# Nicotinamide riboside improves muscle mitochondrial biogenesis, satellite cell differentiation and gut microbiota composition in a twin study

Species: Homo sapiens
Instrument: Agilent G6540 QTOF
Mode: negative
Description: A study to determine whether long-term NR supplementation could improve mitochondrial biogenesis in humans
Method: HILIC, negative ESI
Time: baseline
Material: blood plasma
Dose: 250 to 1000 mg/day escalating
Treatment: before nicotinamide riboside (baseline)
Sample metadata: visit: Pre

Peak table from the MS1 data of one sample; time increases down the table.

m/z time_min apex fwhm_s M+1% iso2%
422.997 5.94 1.2e3 20 - -
552.999 5.94 1.1e3 31 - -
202.996 5.94 1.0e3 7 - -
462.996 5.94 9.9e2 22 - -
356.993 5.95 1.5e3 9 - -
354.991 5.95 1.2e3 6 - -
458.989 5.95 1.1e3 8 - -
410.992 5.95 1.1e3 11 - -
286.991 5.95 1.1e3 4 - -
258.999 5.95 1.0e3 17 - -
532.993 5.95 1.0e3 9 - -
544.991 5.95 9.9e2 12 - -
616.998 5.95 9.3e2 17 - -
414.997 5.95 9.1e2 29 - -
522.997 5.96 1.2e3 26 - -
499.000 5.96 1.0e3 4 - -
434.994 5.96 9.1e2 6 - -
622.993 5.96 9.1e2 30 - -
322.993 5.97 1.4e3 9 - -
314.990 5.97 1.3e3 8 - -
518.997 5.97 1.1e3 18 - -
496.996 5.97 1.0e3 37 - -
386.992 5.98 1.1e3 19 - -
551.002 5.99 1.1e3 7 - -
535.000 5.99 1.1e3 16 - -
482.995 6.00 1.1e3 4 - -
396.992 6.00 1.0e3 14 - -
420.994 6.01 9.9e2 12 - -
324.995 6.02 1.3e3 13 - -
432.995 6.02 1.1e3 37 - -
368.992 6.05 1.3e3 5 - -
566.998 6.05 1.1e3 26 - -
418.993 6.05 1.1e3 31 - -
424.992 6.05 1.0e3 59 - -
230.989 6.05 1.0e3 21 - -
484.996 6.05 1.0e3 22 - -
458.996 6.05 9.9e2 2 - -
727.006 6.05 9.8e2 24 - -
508.992 6.05 9.4e2 29 - -
468.997 6.05 9.1e2 14 - -
230.986 6.06 1.3e3 7 - -
531.002 6.06 1.1e3 12 - -
436.998 6.06 1.1e3 5 - -
274.996 6.06 1.1e3 6 - -
614.997 6.06 1.0e3 9 - -
536.999 6.06 9.3e2 28 - -
372.999 6.06 9.2e2 7 - -
819.001 6.06 9.0e2 8 - -
218.989 6.07 1.3e3 11 - -
226.993 6.07 1.1e3 18 - -
456.994 6.07 1.1e3 44 - -
334.992 6.07 1.0e3 20 - -
520.995 6.07 1.0e3 34 - -
348.996 6.07 1.0e3 11 - -
564.998 6.07 1.0e3 12 - -
587.000 6.07 9.9e2 40 - -
634.995 6.07 9.4e2 11 - -
498.999 6.07 9.1e2 4 - -
538.997 6.07 9.1e2 40 - -
356.993 6.08 1.3e3 4 - -
342.992 6.08 1.1e3 7 - -
400.998 6.08 1.0e3 6 - -
807.005 6.08 9.5e2 30 - -
633.000 6.08 9.2e2 24 - -
242.993 6.08 9.1e2 4 - -
344.988 6.09 1.1e3 7 - -
600.995 6.09 1.0e3 4 - -
827.002 6.09 1.0e3 17 - -
540.995 6.10 1.2e3 21 - -
588.997 6.10 9.9e2 12 - -
482.993 6.11 9.9e2 4 - -
598.997 6.12 1.0e3 21 - -
350.998 6.12 1.0e3 4 - -
605.002 6.12 1.0e3 39 - -
556.995 6.12 9.1e2 13 - -
458.992 6.13 1.0e3 9 - -
584.994 6.13 9.8e2 19 - -
544.997 6.13 9.4e2 5 - -
402.994 6.14 1.2e3 23 - -
460.989 6.14 9.4e2 12 - -
318.985 6.15 1.2e3 5 - -
404.998 6.15 9.7e2 11 - -
341.002 6.17 1.2e3 9 - -
226.995 6.17 1.2e3 14 - -
434.993 6.17 1.1e3 18 - -
382.996 6.17 9.1e2 9 - -
326.992 6.18 1.2e3 4 - -
423.002 6.18 9.2e2 6 - -
322.995 6.19 1.0e3 10 - -
482.999 6.19 9.1e2 6 - -
396.992 6.20 1.0e3 7 - -
506.993 6.20 9.6e2 13 - -
280.984 6.23 1.1e3 14 - -
450.995 6.23 1.0e3 28 - -
727.001 6.23 9.9e2 6 - -
364.988 6.23 9.6e2 7 - -
674.997 6.23 9.3e2 27 - -
557.001 6.23 9.1e2 7 - -
356.996 6.24 1.3e3 27 - -
564.998 6.24 1.0e3 30 - -
470.997 6.24 9.0e2 12 - -
500.992 6.25 1.2e3 24 - -
268.987 6.25 1.2e3 76 - -
378.994 6.25 9.6e2 43 - -
281.037 6.26 1.4e3 4 - -
572.995 6.26 1.2e3 53 - -
400.999 6.26 1.1e3 7 - -
332.997 6.26 1.1e3 12 - -
532.996 6.26 1.1e3 24 - -
530.998 6.26 9.6e2 10 - -
432.061 6.27 1.4e3 2 - -
381.100 6.27 1.4e3 2 - -
324.991 6.27 1.4e3 21 - -
338.994 6.27 1.3e3 29 - -
568.996 6.27 1.2e3 21 - -
498.999 6.27 1.1e3 62 - -
504.999 6.27 1.0e3 33 - -
422.992 6.27 1.0e3 5 - -
230.988 6.27 1.0e3 50 - -
444.993 6.27 9.7e2 9 - -
749.006 6.27 9.6e2 7 - -
590.996 6.27 9.6e2 13 - -
609.003 6.27 9.1e2 12 - -
518.999 6.27 9.1e2 9 - -
616.998 6.28 1.2e3 28 - -
334.994 6.28 1.1e3 2 - -
554.999 6.28 1.1e3 21 - -
376.987 6.28 1.1e3 6 - -
352.993 6.28 1.0e3 27 - -
370.996 6.28 1.0e3 18 - -
460.996 6.28 9.7e2 48 - -
468.992 6.28 9.5e2 15 - -
595.002 6.28 9.3e2 3 - -
318.989 6.29 1.2e3 6 - -
452.996 6.29 1.1e3 12 - -
258.999 6.29 1.1e3 15 - -
388.997 6.29 1.1e3 17 - -
478.998 6.29 1.0e3 18 - -
602.996 6.29 9.5e2 13 - -
645.003 6.29 9.4e2 17 - -
649.000 6.30 1.2e3 24 - -
482.993 6.30 1.1e3 9 - -
294.989 6.30 1.1e3 4 - -
522.998 6.30 1.1e3 12 - -
552.998 6.30 1.1e3 12 - -
324.995 6.30 1.0e3 3 - -
300.994 6.30 9.4e2 12 - -
354.994 6.30 9.4e2 18 - -
422.997 6.31 1.3e3 21 - -
454.998 6.31 1.1e3 77 - -
299.919 6.31 1.1e3 6 - -
406.995 6.31 1.1e3 32 - -
448.995 6.31 9.9e2 18 - -
520.992 6.31 9.5e2 17 - -
464.995 6.31 9.5e2 4 - -
400.991 6.34 1.2e3 12 - -
333.002 6.34 9.2e2 6 - -
336.992 6.35 1.3e3 35 - -
655.001 6.35 9.9e2 37 - -
302.994 6.36 1.0e3 7 - -
92.007 6.36 9.2e2 17 - -
483.002 6.36 9.1e2 8 - -
408.996 6.37 1.3e3 5 - -
294.985 6.37 1.2e3 7 - -
701.001 6.37 9.7e2 16 - -
252.993 6.37 9.6e2 17 - -
629.002 6.37 9.2e2 8 - -
320.996 6.38 1.0e3 17 - -
474.996 6.38 9.5e2 39 - -
588.997 6.39 1.0e3 29 - -
220.989 6.39 1.0e3 17 - -
663.001 6.39 9.7e2 9 - -
1058.000 6.40 1.3e3 10 - -
710.999 6.40 1.2e3 23 - -
368.991 6.40 1.1e3 25 - -
480.989 6.40 9.8e2 6 - -
734.990 6.41 1.0e3 29 - -
300.005 6.41 9.6e2 6 - -
506.996 6.41 9.5e2 47 - -
594.996 6.41 9.2e2 17 - -
516.997 6.42 9.7e2 17 - -
685.007 6.42 9.6e2 6 - -
1080.991 6.42 9.5e2 13 - -
396.995 6.43 1.2e3 20 - -
1405.013 6.43 1.1e3 7 54 -
94.995 6.43 1.1e3 4 - -
376.988 6.43 1.1e3 4 - -
548.997 6.43 1.1e3 18 - -
531.000 6.43 9.5e2 18 - -
687.003 6.43 9.3e2 31 68 -
238.994 6.43 9.0e2 29 - -
1382.026 6.44 1.4e3 6 - -
374.995 6.44 1.1e3 4 - -
436.996 6.44 1.0e3 18 - -
496.995 6.44 1.0e3 50 - -
380.994 6.44 9.4e2 8 - -
296.997 6.45 1.3e3 7 - -
490.996 6.46 1.4e3 10 - -
416.996 6.46 1.0e3 38 - -
711.990 6.47 1.2e3 12 - -
518.990 6.47 9.6e2 6 - -
544.996 6.47 9.1e2 14 - -
362.994 6.48 1.1e3 13 - -
412.997 6.48 1.0e3 6 - -
398.995 6.48 9.8e2 25 - -
346.993 6.49 1.3e3 19 - -
232.933 6.49 9.3e2 22 - -
482.996 6.50 1.1e3 62 - -
476.999 6.50 1.1e3 4 - -
278.994 6.50 1.0e3 6 - -
584.998 6.50 9.3e2 13 - -
254.986 6.51 1.3e3 2 - -
866.108 6.51 1.2e3 2 - -
306.996 6.51 1.0e3 38 - -
382.996 6.51 1.0e3 45 - -
348.991 6.51 1.0e3 7 - -
613.001 6.51 9.5e2 29 - -
472.995 6.52 1.3e3 5 - -
226.996 6.52 1.1e3 9 - -
408.997 6.52 1.0e3 9 - -
488.994 6.53 1.1e3 53 - -
394.991 6.53 1.1e3 23 - -
444.993 6.53 1.0e3 17 - -
302.990 6.53 9.6e2 22 - -
442.996 6.53 9.4e2 21 - -
386.990 6.54 1.0e3 6 - -
333.000 6.55 1.2e3 5 - -
515.002 6.55 1.2e3 15 - -
550.997 6.55 1.1e3 23 - -
562.995 6.55 9.9e2 13 - -
466.997 6.55 9.7e2 24 - -
419.000 6.55 9.1e2 7 - -
314.990 6.56 1.4e3 35 - -
601.002 6.56 1.1e3 22 - -
470.995 6.56 9.7e2 9 - -
584.996 6.56 9.3e2 8 - -
322.994 6.57 1.0e3 12 - -
619.001 6.57 1.0e3 67 - -
540.995 6.57 9.3e2 15 - -
579.005 6.57 9.3e2 7 - -
495.000 6.57 9.2e2 9 - -
616.994 6.58 9.9e2 9 - -
599.003 6.58 9.4e2 14 - -
572.999 6.58 9.4e2 14 - -
250.996 6.58 9.2e2 18 - -
455.002 6.59 1.1e3 7 - -
617.000 6.59 9.5e2 15 - -
334.994 6.60 1.2e3 24 - -
733.000 6.60 1.0e3 6 - -
605.000 6.60 1.0e3 22 - -
661.004 6.60 9.4e2 21 - -
656.993 6.60 9.1e2 17 - -
326.993 6.61 1.1e3 8 - -
370.994 6.61 9.5e2 13 - -
390.998 6.62 9.9e2 7 - -
522.994 6.62 9.9e2 8 - -
774.995 6.62 9.1e2 6 - -
464.994 6.62 9.0e2 17 - -
663.001 6.63 1.0e3 24 - -
532.996 6.63 9.5e2 28 - -
408.993 6.65 1.4e3 35 - -
294.983 6.65 1.3e3 14 - -
376.989 6.65 1.2e3 30 - -
280.986 6.65 1.2e3 3 - -
640.994 6.65 9.5e2 13 - -
336.989 6.65 9.5e2 13 - -
635.000 6.65 9.4e2 21 - -
342.991 6.65 9.3e2 5 - -
632.995 6.66 1.0e3 21 - -
309.000 6.66 9.7e2 7 - -
517.000 6.67 9.4e2 6 - -
470.998 6.67 9.3e2 23 - -
384.993 6.68 1.2e3 63 - -
434.991 6.68 1.1e3 18 - -
340.996 6.68 1.1e3 28 - -
352.989 6.68 9.4e2 6 - -
478.991 6.68 9.4e2 18 - -
653.001 6.68 9.1e2 6 - -
426.982 6.69 1.1e3 12 - -
502.992 6.69 1.1e3 23 - -
422.999 6.69 1.0e3 4 - -
240.993 6.69 9.8e2 7 - -
392.994 6.69 9.6e2 5 - -
643.003 6.69 9.5e2 13 - -
567.004 6.70 1.2e3 6 - -
318.991 6.70 1.2e3 4 - -
449.001 6.70 1.1e3 13 - -
484.995 6.70 1.0e3 29 - -
544.996 6.70 9.5e2 12 - -
354.993 6.70 9.3e2 13 - -
602.991 6.70 9.2e2 4 - -
452.996 6.71 1.4e3 37 - -
324.992 6.71 1.2e3 31 - -
540.992 6.71 1.1e3 5 - -
400.993 6.71 1.0e3 16 - -
581.002 6.71 1.0e3 22 - -
455.002 6.71 9.5e2 7 - -
422.967 6.72 1.5e3 6 - -
386.989 6.72 1.1e3 6 - -
316.994 6.72 1.1e3 14 - -
480.994 6.72 1.1e3 42 - -
276.991 6.72 1.1e3 13 - -
388.991 6.72 9.2e2 9 - -
518.999 6.72 9.1e2 2 - -
456.997 6.73 1.0e3 13 - -
416.994 6.73 1.0e3 7 - -
514.996 6.73 9.2e2 28 - -
466.998 6.75 1.0e3 5 - -
648.999 6.75 9.8e2 18 - -
500.999 6.75 9.8e2 14 - -
512.998 6.76 9.5e2 15 - -
228.993 6.77 1.2e3 8 - -
284.997 6.77 1.1e3 28 - -
364.994 6.77 1.0e3 15 - -
306.999 6.77 9.1e2 15 - -
432.997 6.78 1.2e3 42 - -
388.999 6.78 1.1e3 12 - -
426.988 6.79 1.1e3 16 - -
631.001 6.79 1.1e3 43 - -
450.991 6.79 1.0e3 11 - -
352.996 6.79 9.7e2 17 - -
568.998 6.80 1.0e3 39 - -
320.996 6.80 9.6e2 20 - -
434.993 6.81 1.2e3 6 - -
366.987 6.81 1.2e3 5 - -
354.991 6.81 1.1e3 6 - -
318.985 6.81 1.0e3 9 - -
468.994 6.82 9.9e2 32 - -
488.995 6.82 9.2e2 16 - -
212.996 6.83 9.2e2 16 - -
420.997 6.84 9.7e2 37 - -
530.996 6.84 9.6e2 7 - -
296.994 6.84 9.4e2 8 - -
308.997 6.85 1.3e3 12 - -
605.005 6.85 1.0e3 7 - -
302.989 6.85 9.7e2 13 - -
537.001 6.86 1.1e3 17 - -
629.001 6.86 9.7e2 21 - -
334.995 6.86 9.7e2 7 - -
572.996 6.86 9.3e2 18 - -
246.988 6.88 1.1e3 6 - -
338.988 6.88 9.8e2 4 - -
458.993 6.89 1.2e3 14 - -
384.999 6.89 1.1e3 4 - -
226.995 6.89 1.0e3 9 - -
695.000 6.89 9.6e2 27 - -
328.993 6.89 9.5e2 17 - -
402.993 6.89 9.1e2 7 - -
721.004 6.90 1.3e3 7 - -
508.995 6.90 1.0e3 7 - -
386.990 6.90 9.8e2 6 - -
570.991 6.91 1.0e3 9 - -
614.995 6.91 9.7e2 13 - -
674.995 6.91 9.7e2 12 - -
354.999 6.92 9.9e2 9 - -
486.998 6.92 9.4e2 15 - -
344.990 6.93 1.1e3 13 - -
564.999 6.93 1.1e3 46 - -
539.000 6.93 1.0e3 11 - -
405.000 6.93 9.6e2 14 - -
535.000 6.93 9.4e2 18 - -
580.993 6.93 9.2e2 7 - -
406.994 6.94 1.2e3 7 - -
280.987 6.94 1.1e3 21 - -
422.997 6.94 1.1e3 15 - -
488.999 6.94 9.7e2 5 - -
617.003 6.94 9.5e2 13 - -
533.000 6.94 9.5e2 17 - -
262.994 6.94 9.4e2 20 - -
268.056 6.95 1.2e3 3 - -
259.000 6.95 9.8e2 23 - -
416.995 6.96 1.0e3 6 - -
622.998 6.96 9.4e2 49 - -
561.000 6.96 9.3e2 4 - -
555.003 6.96 9.1e2 7 - -
338.997 6.97 1.1e3 20 - -
604.995 6.97 1.0e3 7 - -
434.993 6.97 1.0e3 6 - -
513.002 6.97 9.3e2 8 - -
394.995 6.98 9.6e2 7 - -
400.994 6.99 1.3e3 36 - -
520.998 6.99 1.2e3 6 - -
336.994 6.99 1.2e3 4 - -
498.992 6.99 1.1e3 6 - -
456.990 6.99 9.2e2 7 - -
518.997 7.02 1.1e3 23 - -
340.997 7.03 1.0e3 12 - -
390.997 7.04 1.4e3 61 - -
418.993 7.04 1.2e3 40 - -
378.992 7.04 9.7e2 6 - -
368.989 7.05 1.0e3 14 - -
334.993 7.05 1.0e3 9 - -
406.994 7.06 1.4e3 12 - -
308.999 7.06 1.2e3 10 - -
658.998 7.06 9.1e2 7 - -
244.987 7.07 1.4e3 31 - -
502.996 7.07 1.1e3 7 - -
548.995 7.07 9.9e2 29 - -
296.996 7.07 9.9e2 18 - -
1033.983 7.07 9.3e2 8 - -
